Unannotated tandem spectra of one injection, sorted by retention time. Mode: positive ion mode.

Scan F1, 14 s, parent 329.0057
{88.1107 <5> 89.1148 <5> 98.9824 <100> 165.0483 <4> 174.9881 <44> 176.9848 <25> 181.0782 <5> 246.9961 <6> 250.9947 <21> 252.9914 <38> 255.1150 <9> 268.2547 <5> 268.9300 <5> 268.9851 <5> 269.1130 <5> 269.1495 <5> 269.1873 <5> 312.2221 <9>}

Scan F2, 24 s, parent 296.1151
{96.9228 <10> 98.9194 <8> 104.1061 <5> 112.8952 <14> 114.8922 <94> 116.8901 <100> 136.9401 <9> 137.9424 <5> 138.9371 <18> 156.0433 <5> 179.1439 <6> 198.9043 <5> 214.0544 <6> 214.8422 <4> 236.0391 <8> 236.9939 <7> 238.0393 <6> 238.8799 <5>}

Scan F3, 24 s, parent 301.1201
{120.9659 <4> 136.9397 <100> 202.9695 <6> 218.9434 <31>}

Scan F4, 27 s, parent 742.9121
{136.9396 <23> 202.9684 <5> 218.9429 <34> 234.9164 <10> 284.9719 <15> 300.9464 <72> 316.9203 <47> 382.9481 <16> 398.9228 <27> 464.9527 <46> 480.9274 <60> 496.8998 <9> 546.9559 <17> 562.9312 <83> 578.9039 <46> 644.9345 <29> 660.9083 <10> 742.9130 <100>}

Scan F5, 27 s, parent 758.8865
{136.9394 <19> 218.9424 <29> 234.9171 <15> 284.9737 <5> 300.9464 <47> 316.9203 <74> 332.8935 <7> 382.9495 <8> 398.9243 <26> 414.8976 <11> 464.9538 <12> 480.9283 <64> 496.9026 <33> 562.9316 <32> 578.9064 <78> 594.8796 <22> 660.9094 <41> 758.8871 <100>}

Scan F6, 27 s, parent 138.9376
{94.9286 <29> 120.9643 <6> 138.9388 <100>}

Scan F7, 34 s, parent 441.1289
{112.8948 <6> 117.0693 <2> 119.0852 <97> 133.0637 <3> 135.0774 <2> 136.9406 <4> 177.1592 <3> 203.1777 <2> 276.9017 <12> 359.1006 <2> 380.9518 <7> 381.2001 <11> 406.3351 <4> 423.3262 <4> 424.3232 <3> 441.1319 <100>}

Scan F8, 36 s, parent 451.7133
{133.0874 <3> 437.1931 <100>}

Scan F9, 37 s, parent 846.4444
{119.0855 <12> 135.0800 <3> 281.1385 <7> 415.2132 <100> 432.2398 <48> 846.4479 <21>}

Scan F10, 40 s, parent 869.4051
{453.1682 <43> 454.1718 <63> 455.1697 <100>}

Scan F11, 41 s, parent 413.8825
{99.0425 <4> 100.1139 <4> 115.0561 <3> 119.0853 <100> 120.0890 <9> 129.0533 <6> 133.0637 <17> 134.0676 <8> 135.0797 <12> 151.0741 <5> 267.1268 <5> 279.1231 <7> 280.1252 <14> 341.1959 <3> 396.2518 <7> 396.2948 <6> 397.1956 <6> 397.2957 <7>}

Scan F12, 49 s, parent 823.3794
{409.1740 <18> 437.1935 <100> 823.3797 <41>}

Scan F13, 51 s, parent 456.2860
{88.0773 <10> 88.1127 <94> 156.1384 <5> 439.3300 <11> 454.6986 <5> 454.7486 <6> 456.2882 <100>}

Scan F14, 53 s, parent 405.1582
{119.0245 <3> 126.0222 <3> 129.0706 <2> 163.0757 <4> 175.0154 <24> 293.0357 <26> 331.1320 <8> 332.1339 <10> 345.1364 <3> 349.0966 <100> 349.1250 <4> 387.1962 <2> 388.1984 <22> 405.1620 <66>}

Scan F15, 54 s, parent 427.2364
{59.0617 <25> 89.0617 <2> 119.0853 <18> 133.0653 <3> 133.0850 <2> 178.1148 <2> 262.9791 <5> 283.1762 <6> 284.1798 <6> 313.1193 <2> 344.9836 <6> 345.2347 <2> 345.2479 <2> 365.1997 <2> 391.3214 <3> 409.3151 <3> 410.3229 <23> 427.2387 <100>}

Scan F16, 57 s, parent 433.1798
{107.0858 <2> 119.0851 <64> 120.0886 <24> 133.0641 <6> 134.0674 <3> 135.0797 <17> 136.0828 <9> 281.1372 <9> 282.1419 <12> 415.2122 <3> 416.2157 <100> 433.1777 <30>}

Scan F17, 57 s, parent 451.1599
{119.0855 <2> 147.0181 <2> 165.0296 <3> 175.0146 <7> 181.0251 <1> 275.0676 <2> 331.1311 <21> 337.1159 <1> 339.0376 <2> 377.0918 <6> 387.1930 <7> 391.1672 <2> 391.2413 <2> 395.1003 <22> 433.1533 <5> 434.1563 <1> 434.1810 <5> 451.1622 <100>}

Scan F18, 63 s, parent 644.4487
{184.0727 <11> 230.2469 <100> 365.1370 <5> 366.1404 <7> 627.4738 <2> 644.4550 <32>}

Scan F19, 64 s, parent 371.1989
{57.0714 <7> 59.0622 <80> 129.0539 <20> 147.0636 <7> 157.0989 <10> 175.0140 <46> 185.1314 <10> 231.0791 <9> 241.1786 <7> 259.0707 <11> 259.1909 <4> 268.2616 <8> 289.1624 <5> 315.1359 <97> 329.2694 <10> 335.2957 <5> 353.2422 <9> 371.2012 <100>}

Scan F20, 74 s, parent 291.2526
{99.0432 <9> 104.1062 <9> 105.0691 <13> 133.0643 <100> 133.0990 <10> 141.0884 <18> 151.0960 <8> 171.0450 <6> 184.0717 <13> 231.0694 <10> 240.0969 <9> 243.2495 <8> 249.1104 <9> 256.1767 <6> 273.1317 <9> 273.2284 <10> 274.1961 <10> 291.2500 <26>}

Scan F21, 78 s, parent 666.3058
{104.1084 <3> 162.9480 <1> 184.0730 <3> 282.0359 <1> 367.1935 <12> 485.2207 <2> 503.1833 <6> 547.2177 <5> 550.2641 <13> 563.1575 <2> 566.3223 <2> 584.2810 <2> 584.3058 <2> 590.3284 <2> 590.3394 <2> 592.3244 <3> 606.2872 <43> 666.3077 <100>}

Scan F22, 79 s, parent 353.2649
{75.0996 <9> 109.1018 <3> 117.0706 <1> 133.0634 <4> 157.1029 <3> 163.1533 <3> 185.0935 <3> 257.1920 <6> 257.2237 <2> 279.2294 <9> 293.1755 <2> 307.1819 <4> 317.2137 <9> 321.2417 <14> 335.2920 <14> 336.2798 <34> 353.2674 <100>}

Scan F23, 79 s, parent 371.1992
{71.0856 <1> 83.0515 <3> 101.0610 <1> 119.0864 <1> 129.0541 <4> 141.0092 <2> 147.0665 <1> 147.1153 <4> 159.0195 <22> 165.0330 <1> 211.0496 <2> 215.0825 <11> 241.1792 <1> 280.9986 <1> 311.2612 <2> 321.2406 <1> 355.0703 <3> 371.1983 <100>}

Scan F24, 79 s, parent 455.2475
{59.0615 <10> 59.0679 <6> 89.0577 <3> 119.0849 <69> 133.0635 <4> 133.0834 <3> 178.1091 <4> 196.1246 <6> 283.1744 <25> 284.1789 <15> 297.1788 <5> 366.3248 <36> 384.3376 <18> 391.2827 <6> 395.2780 <8> 397.1996 <4> 438.3519 <22> 455.2419 <100>}

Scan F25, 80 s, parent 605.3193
{59.0617 <7> 59.0708 <1> 86.0978 <16> 104.1119 <2> 184.0755 <16> 198.0839 <5> 203.0068 <2> 234.0114 <7> 442.3347 <7> 461.1974 <4> 502.1818 <7> 534.3564 <7> 545.1312 <12> 574.8101 <3> 575.3135 <19> 588.4244 <6> 603.4767 <6> 605.3235 <100>}

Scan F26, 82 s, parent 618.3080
{104.1072 <6> 162.9455 <1> 282.0431 <1> 319.1938 <5> 337.2087 <1> 439.1957 <2> 443.1887 <2> 455.1830 <4> 473.1918 <1> 483.2406 <2> 485.2608 <1> 499.2134 <3> 502.2608 <8> 542.3199 <2> 558.2882 <19> 560.3004 <1> 588.3198 <1> 618.3082 <100>}

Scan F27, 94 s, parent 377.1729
{98.9756 <5> 133.0636 <3> 159.1165 <17> 195.1235 <2> 214.9539 <4> 217.0552 <3> 227.1114 <2> 256.9644 <95> 261.0440 <3> 274.9765 <21> 309.1843 <4> 317.0191 <2> 317.1044 <2> 317.1797 <100> 335.1868 <14> 342.2719 <2> 377.1738 <71>}

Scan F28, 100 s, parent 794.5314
{104.1088 <2> 437.2038 <14> 459.2483 <18> 518.3227 <75> 519.3282 <2> 540.3051 <9> 631.1635 <5> 691.4259 <2> 762.9678 <3> 794.5297 <100>}

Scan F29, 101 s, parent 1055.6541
{104.1069 <1> 475.2234 <2> 501.2375 <3> 518.3233 <2> 534.2958 <15> 560.3119 <17> 856.5201 <1> 1013.6546 <1> 1039.6687 <1> 1055.6473 <100>}

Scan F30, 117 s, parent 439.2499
{133.0656 <2> 135.0790 <4> 159.1168 <3> 207.1029 <4> 263.1288 <3> 319.1953 <100> 337.2053 <25> 379.2188 <11> 379.2432 <4> 422.3595 <2> 439.2492 <38>}

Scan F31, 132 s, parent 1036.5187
{119.0838 <6> 133.0642 <3> 263.1279 <4> 307.1151 <5> 397.2015 <9> 411.1819 <4> 489.2198 <3> 531.2745 <100> 532.3380 <3> 548.3000 <30> 1036.5107 <26>}

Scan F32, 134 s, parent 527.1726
{89.0584 <1> 133.0874 <1> 178.1154 <1> 184.0723 <9> 185.0759 <5> 186.0776 <5> 187.0790 <1> 239.1593 <1> 323.0316 <1> 327.2016 <3> 328.2054 <2> 454.1262 <2> 457.1559 <4> 471.1119 <10> 509.3704 <4> 510.1877 <8> 510.4078 <2> 527.1730 <100>}

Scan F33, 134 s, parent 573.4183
{184.0720 <1> 235.0624 <1> 316.9046 <1> 317.1868 <1> 453.1834 <27> 456.1443 <1> 457.1478 <3> 471.1927 <8> 490.1092 <1> 513.2007 <3> 513.2435 <2> 531.1688 <1> 532.1688 <6> 573.4163 <100>}

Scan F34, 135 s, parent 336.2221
{294.2534 <3> 295.1949 <100> 313.2048 <36> 331.2171 <6> 336.2209 <3>}

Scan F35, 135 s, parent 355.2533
{295.1948 <100> 313.2057 <31> 331.2151 <3>}

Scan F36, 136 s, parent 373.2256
{77.0417 <8> 81.0847 <9> 135.1175 <8> 178.1673 <9> 189.1241 <7> 220.1255 <7> 235.1496 <16> 264.2379 <12> 283.2594 <22> 284.2665 <100> 286.8927 <4> 295.1951 <89> 313.2068 <54> 313.2657 <4> 314.9266 <13> 324.2565 <13> 332.2791 <9> 355.2169 <7>}

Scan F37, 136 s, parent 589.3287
{59.0623 <27> 531.2745 <1> 553.2574 <2> 587.5383 <1> 589.3295 <100>}

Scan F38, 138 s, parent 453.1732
{133.0908 <2> 195.1177 <1> 210.1853 <1> 239.1465 <2> 295.1947 <2> 333.2119 <3> 393.1430 <1> 393.1732 <8> 393.2032 <4> 393.2696 <3> 411.1820 <1> 423.2459 <2> 435.2767 <1> 435.3488 <3> 435.3871 <2> 436.2430 <2> 436.3919 <1> 453.1765 <100>}

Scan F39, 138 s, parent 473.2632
{59.0614 <15> 59.0683 <12> 295.1953 <65> 301.2079 <6> 313.2058 <29> 353.1551 <44> 353.2415 <22> 371.1674 <14> 371.2501 <12> 391.2774 <5> 406.3398 <3> 413.1060 <13> 413.1777 <2> 413.2121 <8> 413.2313 <2> 413.2996 <8> 431.1979 <7> 473.2661 <100>}

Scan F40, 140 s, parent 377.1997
{89.0608 <6> 98.9827 <3> 133.0839 <6> 133.0984 <3> 177.1086 <3> 195.1220 <24> 217.0535 <3> 235.0638 <3> 256.9637 <85> 261.0493 <3> 274.9747 <14> 295.1952 <41> 313.2046 <15> 317.1824 <8> 321.0276 <4> 333.2903 <4> 336.1853 <7> 377.1973 <100>}

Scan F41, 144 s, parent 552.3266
{88.1121 <10> 124.9979 <3> 184.0723 <100> 331.1455 <7> 449.2683 <10> 455.1308 <8> 465.2122 <4> 494.3615 <4> 496.3381 <12> 511.2018 <24> 534.3925 <7> 535.3029 <2> 545.4042 <30> 552.3273 <57>}

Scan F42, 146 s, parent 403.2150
{110.1122 <1> 123.0436 <1> 150.1125 <2> 199.0645 <2> 283.1435 <2> 284.2661 <3> 321.2112 <49> 339.2190 <17> 343.1981 <15> 359.3715 <2> 362.2352 <1> 403.2136 <100>}

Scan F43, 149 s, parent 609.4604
{71.0737 <1> 86.0968 <14> 184.0718 <1> 198.0884 <2> 327.2277 <2> 524.3679 <1> 538.3888 <10> 607.5157 <1> 609.4609 <100>}

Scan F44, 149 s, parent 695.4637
{104.1073 <12> 262.0802 <6> 384.1846 <3> 487.2805 <5> 506.3564 <5> 524.7954 <3> 546.3497 <6> 554.3358 <100> 554.8365 <44> 562.3262 <3> 580.5434 <5> 605.1909 <8> 606.1995 <2> 635.2061 <3> 635.2781 <3> 661.2236 <4> 664.2659 <10> 695.4664 <32>}

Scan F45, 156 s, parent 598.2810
{337.0236 <3> 393.0870 <2> 469.1198 <7> 525.1800 <46> 581.2434 <100> 598.2859 <37>}

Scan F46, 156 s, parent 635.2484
{133.0885 <3> 184.0739 <15> 195.1026 <5> 197.0746 <3> 337.0196 <4> 435.2160 <15> 437.1941 <8> 467.1085 <2> 469.1666 <2> 525.1725 <15> 525.1887 <2> 533.4131 <9> 553.2551 <100> 575.2874 <9> 579.2269 <39> 581.2299 <21> 581.2518 <5> 635.2509 <10>}

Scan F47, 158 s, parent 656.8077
{337.0247 <4> 393.0848 <3> 469.1162 <3> 525.1825 <11> 526.1850 <3> 527.1872 <6> 528.1917 <6> 581.2416 <40> 582.2479 <10> 583.2503 <23> 584.2520 <34> 637.3072 <97> 638.3113 <20> 639.3143 <30> 640.3168 <100> 648.8009 <3> 654.3354 <14> 656.8137 <18>}

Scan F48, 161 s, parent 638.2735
{337.0249 <12> 338.0287 <7> 393.0876 <12> 394.0917 <11> 469.1193 <5> 470.1230 <9> 525.1818 <18> 526.1851 <38> 581.2435 <31> 582.2466 <100> 636.2534 <3>}

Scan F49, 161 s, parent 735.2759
{98.9196 <1> 99.0903 <1> 184.0706 <1> 457.0799 <1> 467.1752 <1> 547.1212 <1> 600.3150 <1> 637.3019 <1> 659.2823 <1> 675.3288 <2> 705.2637 <1> 735.2732 <100>}

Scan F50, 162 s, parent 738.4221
{100.1137 <2> 101.1160 <1> 102.0918 <4> 102.1282 <19> 525.1804 <3> 581.2424 <11> 637.3054 <27> 638.3078 <1> 659.2865 <3> 660.2963 <1> 678.4366 <1> 738.4153 <100>}

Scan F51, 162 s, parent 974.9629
{581.2432 <13> 637.3058 <100> 638.3093 <19> 654.3322 <16> 655.3354 <4> 659.2879 <73> 660.2919 <14> 966.4470 <3> 966.9509 <3> 974.9599 <58>}

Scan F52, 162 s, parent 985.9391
{581.2474 <5> 637.3030 <11> 654.3222 <2> 659.2883 <87> 660.2907 <42> 661.2933 <5> 675.2612 <72> 676.2638 <43> 677.2635 <13> 682.3698 <5> 945.5031 <2> 985.9268 <100>}

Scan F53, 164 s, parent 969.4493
{637.3014 <1> 643.3161 <13> 644.3164 <2> 651.3049 <10> 651.8055 <4> 659.2898 <47> 660.2958 <9> 661.3262 <7> 662.3325 <1> 966.3223 <2> 969.4545 <100>}

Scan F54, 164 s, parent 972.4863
{581.2444 <13> 637.3087 <100> 638.3124 <19> 654.3344 <29> 655.3395 <6> 972.4874 <16>}

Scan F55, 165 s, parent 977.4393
{659.2913 <100> 659.7922 <3> 660.2946 <19> 977.4435 <66>}

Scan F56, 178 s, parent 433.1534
{119.0849 <2> 120.0883 <1> 133.1003 <3> 147.1159 <6> 184.0727 <4> 215.1443 <2> 223.0491 <7> 244.9968 <7> 279.1169 <7> 283.2635 <2> 321.0313 <7> 321.2210 <2> 335.1829 <4> 354.8891 <3> 377.0928 <13> 415.2277 <2> 416.2144 <12> 433.1566 <100>}

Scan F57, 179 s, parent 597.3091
{59.0624 <13> 269.1348 <1> 403.2086 <4> 455.1360 <22> 473.1469 <1> 537.1530 <1> 537.2332 <1> 537.2836 <11> 555.3001 <1> 597.3096 <100>}

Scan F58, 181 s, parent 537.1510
{119.0857 <8> 128.9578 <8> 135.0600 <6> 207.0329 <8> 223.0623 <30> 263.1652 <9> 267.0003 <17> 267.0123 <6> 269.1359 <42> 281.0479 <13> 299.0636 <12> 355.0711 <100> 371.1036 <91> 403.2085 <67> 435.3076 <7> 477.2433 <12> 479.2101 <12> 520.1396 <8>}

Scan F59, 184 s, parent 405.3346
{59.0612 <1> 137.0943 <1> 323.2266 <12> 341.2313 <5> 341.2441 <3> 349.1781 <7> 387.3260 <3> 405.3355 <100>}

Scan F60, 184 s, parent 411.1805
{105.0712 <5> 109.0287 <3> 133.0642 <82> 149.0202 <3> 169.0931 <3> 215.1055 <10> 243.1004 <4> 261.1108 <6> 277.1099 <8> 323.2270 <3> 329.2422 <37> 333.2885 <3> 351.2733 <5> 351.3026 <6> 361.3163 <5> 379.3230 <8> 393.3409 <9> 411.1814 <100>}

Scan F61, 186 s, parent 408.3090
{81.0199 <14> 136.0745 <9> 149.0224 <9> 178.1203 <9> 192.1351 <6> 195.1231 <19> 206.1503 <11> 220.1679 <7> 221.1745 <73> 222.1834 <9> 236.1636 <5> 248.1677 <11> 250.1772 <100> 266.1712 <30> 362.3048 <24> 391.3425 <23> 406.2918 <25> 408.3089 <95>}

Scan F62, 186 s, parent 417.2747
{159.1172 <2> 335.1243 <4> 361.1042 <3> 381.2867 <1> 381.3102 <3> 382.3367 <2> 399.2097 <2> 399.3385 <7> 400.3343 <3> 417.2757 <100>}

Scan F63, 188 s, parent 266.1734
{121.0330 <4> 122.0307 <1> 149.0209 <37> 150.0258 <54> 206.0926 <2> 266.1714 <100>}

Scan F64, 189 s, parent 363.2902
{57.0710 <4> 71.0853 <3> 81.0696 <2> 85.1004 <3> 95.0855 <3> 96.0886 <3> 97.1012 <2> 109.1007 <2> 137.1302 <2> 149.0207 <4> 253.2536 <4> 254.2551 <22> 272.2661 <7> 327.2869 <3> 328.2923 <100> 345.2970 <3> 346.3034 <63> 363.2856 <8>}

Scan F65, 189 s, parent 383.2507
{323.2249 <100> 341.2354 <34> 359.2484 <3> 383.2533 <24>}

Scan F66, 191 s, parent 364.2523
{255.2585 <7> 273.2678 <3> 322.2030 <2> 323.2258 <100> 327.2895 <5> 328.2477 <2> 329.2956 <35> 341.2365 <33> 347.3069 <22> 359.2505 <2>}

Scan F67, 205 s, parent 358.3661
{95.0863 <2> 129.0901 <2> 167.0836 <1> 229.0395 <1> 256.9634 <12> 257.0003 <1> 274.9744 <4> 291.2655 <3> 297.9901 <2> 298.9508 <4> 309.2787 <9> 327.2923 <2> 340.3566 <7> 341.0930 <28> 341.3058 <11> 341.3321 <1> 342.0941 <1> 358.3677 <100>}

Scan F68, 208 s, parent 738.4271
{100.1134 <3> 102.0916 <2> 102.1279 <29> 555.3998 <3> 583.2889 <1> 637.3074 <3> 637.3398 <8> 639.3556 <6> 738.4276 <100>}

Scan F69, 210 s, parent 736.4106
{83.0890 <1> 100.1119 <10> 165.0299 <1> 220.1765 <2> 445.2145 <2> 550.2628 <4> 581.2778 <3> 581.2883 <2> 607.3267 <3> 616.0652 <2> 637.3464 <32> 651.1842 <1> 659.2809 <5> 676.3869 <2> 676.4383 <2> 677.3820 <2> 705.8913 <1> 736.4108 <100>}

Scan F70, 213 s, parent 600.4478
{89.0597 <2> 104.1066 <1> 133.0653 <2> 133.0824 <4> 177.0900 <35> 182.0472 <1> 276.0967 <1> 415.2282 <9> 415.2520 <3> 425.3299 <4> 522.8382 <2> 523.9101 <2> 540.1832 <2> 540.3030 <2> 540.3341 <2> 541.3300 <13> 583.4421 <3> 600.4482 <100>}

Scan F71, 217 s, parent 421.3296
{151.1476 <1> 153.0509 <1> 239.1461 <1> 253.2272 <3> 256.9623 <3> 257.0011 <6> 275.0122 <1> 291.2286 <1> 300.9863 <2> 301.2850 <1> 319.0008 <1> 324.0024 <1> 326.0367 <1> 338.9675 <6> 389.3714 <3> 421.3282 <100>}

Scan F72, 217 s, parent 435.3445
{57.0717 <2> 183.0398 <1> 267.2380 <3> 314.9128 <2> 403.3254 <3> 417.3759 <8> 435.3474 <100>}

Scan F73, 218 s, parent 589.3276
{59.0618 <21> 104.1082 <1> 209.1136 <1> 214.1127 <1> 301.1467 <2> 426.3276 <1> 529.2217 <4> 529.2589 <1> 554.3304 <1> 554.3777 <1> 554.4401 <2> 587.4306 <1> 587.4719 <5> 587.4854 <2> 589.3303 <100>}

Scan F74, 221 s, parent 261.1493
{57.0763 <7> 98.9757 <100> 99.9804 <23> 116.9862 <3> 140.0009 <18> 141.0054 <21> 159.0329 <22> 159.9964 <23> 160.0341 <22> 201.0623 <17>}

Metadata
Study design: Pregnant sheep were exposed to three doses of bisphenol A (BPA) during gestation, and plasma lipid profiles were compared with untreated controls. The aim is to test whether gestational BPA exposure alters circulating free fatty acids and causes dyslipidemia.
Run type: pooled QC
Project: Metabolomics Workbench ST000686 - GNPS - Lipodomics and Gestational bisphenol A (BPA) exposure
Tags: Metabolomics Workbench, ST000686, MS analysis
